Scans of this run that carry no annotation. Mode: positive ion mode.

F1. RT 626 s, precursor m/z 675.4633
mz,intensity
642.579,43
545.466,100
524.477,55
523.475,45
447.318,66
447.290,25
397.294,31
283.272,29
283.259,33
153.047,25

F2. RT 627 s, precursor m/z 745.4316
mz,intensity
497.305,9
495.306,30
495.283,19
493.262,9
492.268,25
492.244,12
491.266,100
491.240,9
454.378,8
181.082,10

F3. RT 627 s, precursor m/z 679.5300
mz,intensity
676.729,30
642.596,100
585.261,42
563.360,37
529.062,29
488.312,29
458.390,42
223.106,47
194.789,27

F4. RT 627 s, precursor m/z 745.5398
mz,intensity
496.305,16
495.306,41
495.281,24
492.269,42
492.248,18
491.265,100
489.341,15
475.342,16
461.407,13
311.267,16

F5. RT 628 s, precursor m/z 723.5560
mz,intensity
685.438,100
685.422,62
593.056,24
577.392,55
497.356,71
476.499,26
440.321,29
407.920,29
358.212,49
233.124,52

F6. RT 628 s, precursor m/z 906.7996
mz,intensity
863.486,5
515.380,5
505.331,4
405.299,7
312.294,7
311.299,51
311.281,9
284.265,28
283.264,100
255.229,4

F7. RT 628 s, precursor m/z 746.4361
mz,intensity
615.501,10
588.516,11
587.498,16
495.298,29
495.284,17
492.265,46
492.240,10
491.267,100
491.245,13
489.357,31

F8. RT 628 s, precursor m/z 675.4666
mz,intensity
666.588,68
545.449,60
524.486,66
447.311,100
420.274,65
419.282,71
419.267,51
311.292,69
297.277,67
265.158,53

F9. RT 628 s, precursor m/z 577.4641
mz,intensity
562.587,68
535.446,70
534.415,55
507.432,62
490.420,55
449.297,60
447.313,100
443.308,75
367.376,60
295.298,70

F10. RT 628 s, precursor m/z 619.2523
mz,intensity
548.405,47
521.434,66
501.687,53
499.362,100
480.182,50
402.320,63
349.152,42
338.234,45
309.338,61
197.079,50

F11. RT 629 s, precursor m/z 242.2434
mz,intensity
201.964,45
200.201,45
198.192,63
186.217,45
186.120,88
169.082,67
163.959,100

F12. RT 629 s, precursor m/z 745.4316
mz,intensity
615.563,23
602.512,35
587.498,26
565.522,45
495.295,37
491.267,100
491.247,42
475.345,37
453.357,22
181.085,39

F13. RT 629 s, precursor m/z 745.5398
mz,intensity
615.530,66
593.573,49
578.625,55
491.271,100
489.352,62
461.329,46
447.313,57
181.094,49
181.085,59
153.051,52

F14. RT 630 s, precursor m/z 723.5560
mz,intensity
723.561,100
711.561,29
685.435,63
593.369,43
544.776,31
413.288,61
409.198,29
325.250,38
311.292,38
248.029,28

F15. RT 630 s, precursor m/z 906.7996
mz,intensity
809.580,6
559.464,7
312.305,11
311.303,39
311.287,43
284.272,22
284.257,7
283.264,100
283.253,32
255.231,6

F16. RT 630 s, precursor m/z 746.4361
mz,intensity
520.794,35
519.292,32
518.294,35
518.272,53
517.278,100
517.255,37
491.255,28
476.353,55
475.334,40
469.282,56

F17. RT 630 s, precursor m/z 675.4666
mz,intensity
650.525,73
523.477,100
464.457,50
460.390,58
447.307,64
435.422,52
421.307,95
311.303,50
311.289,85
283.286,86

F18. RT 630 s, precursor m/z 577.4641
mz,intensity
502.406,75
500.382,52
484.387,58
453.056,50
446.345,55
437.331,83
428.898,47
334.207,78
227.144,67
219.113,100

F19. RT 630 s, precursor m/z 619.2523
mz,intensity
550.464,62
547.423,92
543.658,38
474.799,50
467.379,38
458.280,38
444.207,54
356.198,38
348.372,46
337.366,100

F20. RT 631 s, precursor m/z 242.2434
mz,intensity
227.168,63
203.973,51
203.031,86
200.241,86
174.940,63
163.152,100
163.138,60
160.953,69

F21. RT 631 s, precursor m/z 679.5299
mz,intensity
642.582,67
379.152,65
315.313,69
311.301,100

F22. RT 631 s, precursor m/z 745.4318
mz,intensity
647.222,16
518.293,35
517.291,74
517.270,100
489.364,16
470.272,16
469.309,21
469.281,97
469.265,39
461.337,17

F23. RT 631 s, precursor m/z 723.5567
mz,intensity
714.714,70
685.448,96
685.415,68
597.267,98
573.334,100
413.283,98
340.341,80
283.264,59
207.135,57
183.065,61

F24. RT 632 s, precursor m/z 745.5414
mz,intensity
588.543,20
587.502,11
518.281,23
517.281,100
489.363,12
475.349,20
469.294,18
469.277,56
467.374,10
181.081,10

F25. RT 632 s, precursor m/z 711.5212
mz,intensity
680.513,75
615.447,64
401.148,97
381.306,100
377.926,61
362.133,92
325.299,61
307.234,61
293.299,81
264.120,61

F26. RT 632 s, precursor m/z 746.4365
mz,intensity
615.505,12
587.481,13
517.279,100
489.351,10
476.343,13
470.265,12
469.294,15
469.280,29
181.082,12
167.073,14

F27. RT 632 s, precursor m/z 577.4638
mz,intensity
523.214,47
463.210,53
462.294,54
449.326,61
447.367,65
444.349,100
399.189,77
347.268,70
320.192,51
294.225,67

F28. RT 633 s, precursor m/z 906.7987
mz,intensity
756.577,3
653.523,4
312.322,4
312.297,13
311.298,46
311.287,16
289.212,2
284.275,7
284.265,5
283.263,100

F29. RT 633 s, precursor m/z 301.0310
mz,intensity
261.117,100
240.242,56
234.135,58
217.114,58
185.116,67

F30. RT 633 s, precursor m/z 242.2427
mz,intensity
209.150,79
204.064,88
202.015,100
175.955,100
162.901,83

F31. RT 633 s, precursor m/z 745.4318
mz,intensity
616.527,75
535.393,42
523.502,52
517.286,56
489.350,72
475.349,100
469.292,43
461.314,41
454.382,57
333.238,45

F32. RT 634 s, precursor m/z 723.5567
mz,intensity
682.585,60
645.321,63
557.371,58
529.674,65
514.384,88
505.391,60
414.303,100
311.305,56
251.127,67
236.140,56

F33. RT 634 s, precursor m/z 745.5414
mz,intensity
616.522,36
594.566,53
504.430,44
503.373,39
475.341,100
469.282,44
467.367,70
461.337,50
197.098,47
181.080,45

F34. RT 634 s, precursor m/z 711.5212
mz,intensity
578.583,88
578.288,73
557.007,100
549.246,83
518.240,63
467.394,63
433.317,59
311.290,63
211.137,100
156.171,90

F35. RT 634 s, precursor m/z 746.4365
mz,intensity
587.509,27
517.276,34
503.386,33
490.375,31
489.368,64
476.341,40
475.347,100
423.335,25
253.251,25
181.083,32

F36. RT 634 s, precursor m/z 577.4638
mz,intensity
577.469,100
567.371,43
566.378,36
493.186,36
448.315,50
447.397,39
420.419,39
339.167,33
326.039,43
251.136,34

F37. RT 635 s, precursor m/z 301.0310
mz,intensity
283.175,54
263.128,78
261.111,54
260.931,51
260.061,57
259.146,100
185.154,59
185.112,57
174.014,59
155.029,51

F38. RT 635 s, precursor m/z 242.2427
mz,intensity
226.176,60
201.982,51
200.201,80
160.940,77
150.166,100

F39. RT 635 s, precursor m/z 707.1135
mz,intensity
641.948,20
539.356,63
468.232,31
431.358,22
345.810,20
311.297,20
299.875,20
293.164,22
283.261,100
248.183,19

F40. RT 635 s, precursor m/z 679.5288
mz,intensity
637.495,100
614.165,38
548.619,41
378.270,43
324.302,52
311.295,43
297.279,45
212.107,40

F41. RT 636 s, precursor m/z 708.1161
mz,intensity
706.612,75
668.531,64
654.062,67
469.972,69
469.387,58
463.289,92
421.327,67
334.278,100
330.983,61
154.092,92

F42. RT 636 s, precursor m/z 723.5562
mz,intensity
679.512,65
653.601,65
650.390,98
639.523,63
595.603,70
443.307,75
413.306,73
405.424,63
251.129,65
195.108,100

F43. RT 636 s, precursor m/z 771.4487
mz,intensity
517.273,100
516.393,43
511.163,21
503.390,42
496.285,19
495.322,18
435.380,18
388.164,26
333.259,21
317.236,27

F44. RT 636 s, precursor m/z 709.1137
mz,intensity
707.572,59
599.946,63
544.913,61
528.187,68
453.354,100
439.180,61
431.292,59
315.161,68
307.263,54
165.170,81

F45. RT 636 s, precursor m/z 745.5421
mz,intensity
682.590,53
593.551,70
587.509,59
580.492,48
491.340,58
489.258,75
475.358,100
365.171,58
281.120,53
265.319,48

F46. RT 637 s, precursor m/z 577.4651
mz,intensity
577.460,100
536.481,64
536.422,64
447.307,65
445.337,89
445.176,68
338.118,77
333.241,93
299.307,64
223.079,64

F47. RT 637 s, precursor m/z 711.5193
mz,intensity
711.518,100
647.482,50
579.404,70
565.351,98
502.354,50
478.303,75
457.066,59
454.371,55
428.364,66
391.085,73

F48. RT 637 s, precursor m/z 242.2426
mz,intensity
236.822,100
236.776,39
227.195,39
201.255,39
183.170,48
174.941,52
174.010,39
163.947,85
160.947,50

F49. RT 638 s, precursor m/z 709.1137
mz,intensity
707.386,35
659.636,35
625.533,71
603.588,39
545.208,35
413.298,100
359.233,40
337.122,48
335.270,44
291.211,53

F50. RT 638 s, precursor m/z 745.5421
mz,intensity
745.538,54
689.526,48
658.585,65
587.495,75
497.296,34
489.245,100
476.354,41
476.338,61
475.342,62
461.331,32

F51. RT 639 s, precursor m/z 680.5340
mz,intensity
605.527,100
509.347,83
507.200,100
295.266,81
253.085,90
223.114,76

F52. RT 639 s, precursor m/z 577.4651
mz,intensity
566.416,87
560.736,80
487.710,62
457.389,67
447.343,56
431.933,72
407.225,90
388.183,100
371.375,64
167.066,59

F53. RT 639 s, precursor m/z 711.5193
mz,intensity
711.525,32
652.570,35
626.455,42
460.348,35
455.329,50
443.049,33
375.215,31
311.299,100
298.211,46
291.186,35

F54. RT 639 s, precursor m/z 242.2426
mz,intensity
228.222,61
215.165,64
203.058,64
200.205,64
174.941,67
160.946,100

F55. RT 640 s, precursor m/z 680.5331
mz,intensity
365.281,100
311.284,30
249.213,33

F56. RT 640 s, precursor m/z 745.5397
mz,intensity
603.344,61
566.524,63
489.377,100
489.355,45
489.241,51
476.350,40
475.332,38
463.379,42
461.320,59
181.087,64

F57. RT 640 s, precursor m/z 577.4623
mz,intensity
577.470,100
447.326,25
439.352,24
375.789,24
353.218,27
283.277,25
273.759,26
245.136,26
206.840,33
169.038,31

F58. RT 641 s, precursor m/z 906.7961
mz,intensity
419.277,8
361.963,6
337.171,5
313.306,9
312.323,5
312.300,35
311.297,48
284.275,9
284.265,17
283.263,100

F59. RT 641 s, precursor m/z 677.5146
mz,intensity
666.591,77
618.493,100
589.443,77
549.192,74
491.368,86
307.184,86
298.281,71
265.146,71
263.170,77
176.154,94

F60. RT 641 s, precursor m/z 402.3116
mz,intensity
365.102,3
361.157,3
360.326,2
304.255,3
285.271,3
284.267,22
284.257,6
283.263,100
259.246,4
184.989,3

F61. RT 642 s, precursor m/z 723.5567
mz,intensity
706.535,28
685.446,100
666.367,27
579.377,55
515.141,30
411.317,23
354.256,29
339.330,29
335.254,21
233.244,35

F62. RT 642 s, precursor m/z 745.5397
mz,intensity
745.549,69
723.663,34
587.502,100
565.528,85
554.776,71
491.359,35
489.346,54
489.328,51
467.367,46
461.352,41

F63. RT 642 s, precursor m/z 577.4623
mz,intensity
539.291,58
443.302,64
383.376,48
376.249,66
340.264,100
303.163,53
282.293,70
251.245,45
221.155,67
209.754,67

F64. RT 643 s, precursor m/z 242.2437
mz,intensity
226.215,50
223.160,47
201.980,63
201.122,47
200.193,63
197.962,63
196.123,58
175.957,100

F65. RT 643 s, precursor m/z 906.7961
mz,intensity
447.288,7
419.311,4
312.291,8
311.298,64
311.282,19
284.275,9
284.258,14
283.260,100
255.227,10
240.064,4

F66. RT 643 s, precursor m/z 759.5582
mz,intensity
580.520,53
549.966,71
531.448,84
519.405,52
518.933,56
503.441,50
503.379,56
489.358,100
489.344,59
423.355,62

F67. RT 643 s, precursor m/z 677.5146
mz,intensity
658.587,49
638.263,48
586.504,70
540.208,51
444.393,100
421.306,42
404.146,65
353.248,62
233.070,61
181.078,48

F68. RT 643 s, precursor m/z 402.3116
mz,intensity
394.071,2
365.190,2
308.230,2
291.223,3
284.284,4
284.271,21
283.291,6
283.264,100
208.127,3
204.135,3

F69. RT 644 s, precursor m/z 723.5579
mz,intensity
685.440,100
676.490,62
667.927,64
662.416,86
574.463,53
439.354,73
413.300,79
381.160,63
302.829,42
255.226,99

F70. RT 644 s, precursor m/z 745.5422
mz,intensity
587.474,37
565.506,46
503.390,49
489.369,100
475.362,35
475.337,43
463.335,44
461.328,75
461.314,57
179.047,35

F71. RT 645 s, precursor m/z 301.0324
mz,intensity
275.115,64
263.159,71
262.107,96
261.151,75
257.008,64
201.061,86
188.817,100
185.116,71

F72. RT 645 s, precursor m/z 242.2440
mz,intensity
228.190,50
226.189,100
224.158,40
203.056,48
203.018,42
200.229,44
174.010,65

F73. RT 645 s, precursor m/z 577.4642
mz,intensity
559.555,100
544.544,74
537.376,76
507.340,74
505.311,91
447.324,85
443.308,71
425.318,68
282.284,65
186.085,68

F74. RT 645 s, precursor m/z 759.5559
mz,intensity
690.542,26
519.340,27
503.380,100
483.297,20
459.397,40
445.362,82
313.282,23
239.162,20
199.169,21
183.101,22

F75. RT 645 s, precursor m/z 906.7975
mz,intensity
519.333,6
463.353,4
405.305,4
379.217,4
312.311,10
312.300,18
311.296,59
284.264,23
283.264,100
255.234,5

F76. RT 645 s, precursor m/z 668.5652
mz,intensity
635.521,4
527.303,6
455.354,5
392.893,4
312.300,17
312.281,4
311.293,100
284.268,16
283.268,82
283.256,30

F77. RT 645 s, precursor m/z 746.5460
mz,intensity
615.531,74
593.576,70
565.541,90
551.527,51
537.398,100
476.345,53
475.323,84
461.318,58
443.315,51
261.019,51

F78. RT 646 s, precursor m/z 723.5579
mz,intensity
686.479,82
664.425,63
638.795,82
494.287,75
413.315,100
310.249,68
309.179,88
255.217,65
196.895,63
161.141,79

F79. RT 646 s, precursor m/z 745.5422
mz,intensity
689.534,33
615.528,43
608.584,39
594.566,55
503.383,59
477.353,37
475.353,79
467.371,49
461.317,100
445.373,48

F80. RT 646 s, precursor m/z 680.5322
mz,intensity
669.604,70
638.519,81
581.141,64
562.137,89
423.330,100
347.160,77
283.282,79

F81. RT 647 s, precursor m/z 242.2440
mz,intensity
226.180,79
202.227,100
198.141,55
186.226,61
184.135,79

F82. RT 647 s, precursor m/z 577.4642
mz,intensity
484.362,74
483.262,57
481.211,57
450.358,59
427.233,54
387.168,61
340.223,89
339.197,100
303.825,74
225.112,54

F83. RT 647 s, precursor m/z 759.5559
mz,intensity
654.981,40
632.774,62
601.538,100
503.367,76
503.347,46
495.416,64
490.375,38
437.229,56
397.331,48
239.241,41

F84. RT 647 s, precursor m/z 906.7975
mz,intensity
707.503,3
437.295,5
333.222,4
312.303,3
311.295,43
311.282,12
285.292,3
284.268,20
283.264,100
255.232,6

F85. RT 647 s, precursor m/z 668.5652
mz,intensity
651.618,7
570.651,5
499.919,5
452.508,5
312.311,9
311.294,82
311.278,20
285.257,6
283.275,27
283.264,100

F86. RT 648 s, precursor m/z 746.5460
mz,intensity
616.547,100
601.521,80
593.535,69
566.521,52
489.359,94
475.333,93
462.342,55
453.363,54
294.153,53
167.077,52

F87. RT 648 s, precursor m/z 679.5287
mz,intensity
642.589,100
598.180,44
483.364,45
459.280,41
354.117,45
311.318,66
307.225,50
167.077,59

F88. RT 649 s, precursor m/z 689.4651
mz,intensity
564.159,41
560.492,38
559.476,100
542.307,62
538.513,45
523.475,49
516.570,52
379.212,51
263.241,83
239.074,36

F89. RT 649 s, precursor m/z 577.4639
mz,intensity
474.376,100
422.284,88
385.184,78
325.240,75
307.193,97
301.071,75
291.153,75
211.199,88
171.093,78
155.107,94

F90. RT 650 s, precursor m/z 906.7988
mz,intensity
650.489,6
519.392,4
463.309,5
449.302,4
312.303,5
312.288,11
311.299,61
311.287,18
284.270,18
283.264,100

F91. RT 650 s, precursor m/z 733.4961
mz,intensity
695.566,92
694.639,87
647.548,89
532.346,84
484.374,87
476.356,100
423.514,74
409.289,74
221.078,92
189.054,76

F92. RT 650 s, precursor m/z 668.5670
mz,intensity
668.572,7
312.302,17
312.288,9
311.326,7
311.296,100
287.279,4
284.268,32
284.251,5
283.277,34
283.262,93

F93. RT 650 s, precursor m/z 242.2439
mz,intensity
203.138,66
201.984,86
201.252,83
184.141,100

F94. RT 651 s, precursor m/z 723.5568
mz,intensity
704.521,36
686.447,38
685.445,69
685.415,35
562.934,35
493.282,47
421.269,38
413.309,100
325.225,51
218.094,42

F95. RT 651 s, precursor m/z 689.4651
mz,intensity
655.601,71
606.637,57
606.440,71
560.484,60
537.477,72
491.073,53
461.317,72
457.319,71
385.353,100
335.212,48

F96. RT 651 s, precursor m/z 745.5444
mz,intensity
593.554,24
495.325,22
495.292,60
494.275,21
493.289,100
493.268,64
475.339,36
333.290,29
309.284,21
185.036,21

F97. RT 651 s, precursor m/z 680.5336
mz,intensity
680.540,100
674.627,26
610.420,38
469.383,32
368.665,24
309.305,63
297.281,30
273.133,22
236.121,34
222.189,23

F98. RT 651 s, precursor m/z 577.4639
mz,intensity
577.456,100
448.803,49
447.312,56
437.295,47
425.320,85
341.213,53
321.171,44
295.308,56
291.161,42
214.061,53

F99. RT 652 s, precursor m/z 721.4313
mz,intensity
705.597,46
587.517,55
531.490,64
511.528,46
471.465,43
469.822,50
469.289,100
464.323,43
281.173,55
195.094,40

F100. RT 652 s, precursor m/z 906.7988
mz,intensity
652.303,6
550.295,6
489.325,5
339.259,3
312.296,9
311.305,27
311.295,56
283.265,100
255.237,13
154.058,4

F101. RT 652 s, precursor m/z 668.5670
mz,intensity
668.561,9
312.311,8
312.298,15
311.304,27
311.293,100
293.285,5
289.153,3
284.271,9
284.258,4
283.264,99

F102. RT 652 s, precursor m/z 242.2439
mz,intensity
226.177,55
206.123,60
203.076,100
203.062,47
201.076,63
190.998,45
174.932,47
162.991,45
162.949,60

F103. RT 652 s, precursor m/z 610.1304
mz,intensity
400.988,10
357.077,10
357.063,14
356.070,26
355.069,100
282.056,5
281.053,20
268.004,7
266.999,31
221.085,41

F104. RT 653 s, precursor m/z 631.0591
mz,intensity
601.418,39
599.453,41
519.858,37
482.428,48
476.310,100
459.397,39
459.273,74
442.353,37
266.286,39
236.075,54

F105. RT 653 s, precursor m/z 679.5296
mz,intensity
642.584,81
482.356,49
309.278,100
298.285,54

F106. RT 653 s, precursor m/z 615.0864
mz,intensity
613.463,63
593.312,41
577.522,56
526.773,40
514.052,77
494.897,37
491.395,40
393.369,41
359.062,100
357.070,53

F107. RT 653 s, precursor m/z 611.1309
mz,intensity
357.067,15
356.070,35
355.070,100
283.058,5
282.055,12
281.051,27
268.005,9
267.001,32
222.083,14
221.084,45

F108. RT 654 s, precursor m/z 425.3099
mz,intensity
385.192,29
385.175,34
383.190,43
379.274,33
354.746,17
335.261,19
311.298,23
309.293,43
309.276,100
277.185,16

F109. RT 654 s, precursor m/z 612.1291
mz,intensity
357.068,73
356.077,88
356.063,37
355.070,100
282.053,43
281.051,32
269.002,26
267.999,32
267.000,49
221.086,61

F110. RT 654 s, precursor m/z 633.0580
mz,intensity
617.438,61
573.372,73
563.395,100
545.403,59
503.382,91
379.132,66
327.329,82
282.269,70
251.070,68
169.045,64

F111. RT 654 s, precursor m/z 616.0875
mz,intensity
578.393,100
545.747,59
497.159,69
478.058,58
393.320,54
362.262,66
361.233,54
357.080,66
309.319,64
171.184,78

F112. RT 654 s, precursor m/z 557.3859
mz,intensity
518.461,100
515.414,53
515.328,56
462.372,91
373.687,65
345.205,68
327.153,56
305.208,53
283.261,56
240.231,53

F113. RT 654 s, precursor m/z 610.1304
mz,intensity
357.070,16
357.057,5
356.071,20
355.069,100
282.051,5
281.052,22
267.996,5
267.001,30
222.096,5
221.084,32

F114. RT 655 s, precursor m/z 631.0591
mz,intensity
596.517,63
564.498,88
535.465,60
521.894,48
490.406,56
476.351,100
360.101,48
265.281,46
236.193,62
156.080,44

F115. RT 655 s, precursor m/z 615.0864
mz,intensity
577.525,100
548.843,66
405.288,71
404.846,75
358.076,65
357.076,88
355.072,91
293.302,72
284.047,71
222.073,69

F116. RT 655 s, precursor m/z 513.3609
mz,intensity
510.790,51
510.503,29
471.362,100
460.826,27
439.289,26
397.218,26
365.210,27
323.188,27
278.186,27
194.070,29

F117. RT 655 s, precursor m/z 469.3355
mz,intensity
441.178,57
429.198,88
403.144,48
384.193,88
352.162,52
339.233,55
316.277,64
223.085,48
200.086,100
172.115,55

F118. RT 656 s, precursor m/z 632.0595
mz,intensity
614.599,81
589.433,89
475.381,81
406.340,78
379.159,78
369.025,67
309.214,100
279.232,72
235.171,69
220.102,67

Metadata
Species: Zostera marina
Study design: Eelgrass (Zostera marina) leaf surface and whole tissue metabolites were compared across extraction methods by LC-MS/MS to understand chemical defence against epiphytic yeasts. Surface extracts were obtained by C18 adsorption or isopropanol dipping, and whole leaf extracts by methanol extraction before and after surface removal.
Sample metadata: extract: leaf surface, isopropanol dipping; method: UPLC-QTOF DDA MS/MS, 1 uL injection; material: leaf
Study: Zostera 171106 CDWpeak 150-1200mz
Keywords: seagrass
